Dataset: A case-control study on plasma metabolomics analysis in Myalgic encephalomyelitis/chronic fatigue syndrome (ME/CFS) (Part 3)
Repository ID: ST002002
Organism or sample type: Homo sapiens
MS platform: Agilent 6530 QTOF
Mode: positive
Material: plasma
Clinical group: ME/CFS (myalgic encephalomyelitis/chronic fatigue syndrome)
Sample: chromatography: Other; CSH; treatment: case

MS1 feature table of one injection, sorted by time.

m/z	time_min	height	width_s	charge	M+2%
302.147	2.79	3.0e3	7	-	-
520.368	2.80	6.2e3	3	1	-
228.206	2.80	4.3e3	5	-	-
548.926	2.80	3.4e3	48	-	-
452.393	2.80	3.4e3	2	-	-
323.196	2.80	5.5e3	36	-	-
197.173	2.80	3.2e3	7	-	-
218.120	2.80	3.0e3	3	-	-
383.326	2.80	2.6e3	5	-	-
518.364	2.80	2.3e3	9	-	-
408.364	2.81	3.4e3	3	-	-
352.248	2.81	3.1e3	6	-	-
246.241	2.81	2.6e3	30	-	-
390.282	2.81	2.2e3	13	-	-
367.266	2.82	6.9e3	11	-	-
544.921	2.82	3.6e3	4	-	-
308.292	2.82	2.6e3	4	-	-
162.116	2.82	2.5e3	3	-	-
206.089	2.82	2.5e3	3	-	-
140.077	2.82	2.1e3	8	-	-
359.314	2.83	7.9e3	18	-	-
376.340	2.83	6.3e3	9	-	-
339.288	2.83	4.2e3	3	1	-
299.266	2.83	3.9e3	4	-	-
205.188	2.83	3.1e3	21	-	-
381.286	2.83	3.0e3	4	-	-
416.360	2.83	2.3e3	5	-	-
458.415	2.84	4.8e3	3	-	-
379.279	2.84	4.5e3	3	-	-
348.306	2.84	3.9e3	8	-	-
239.150	2.84	3.5e3	22	-	-
214.088	2.85	4.1e3	12	-	-
579.286	2.85	2.3e3	4	-	-
459.416	2.87	4.6e3	4	-	-
244.190	2.88	9.3e3	3	-	-
408.307	2.88	8.9e3	3	-	-
372.101	2.88	7.7e3	2	-	-
445.392	2.88	5.4e3	2	-	-
454.361	2.88	5.4e3	3	-	-
198.183	2.88	5.1e3	2	-	-
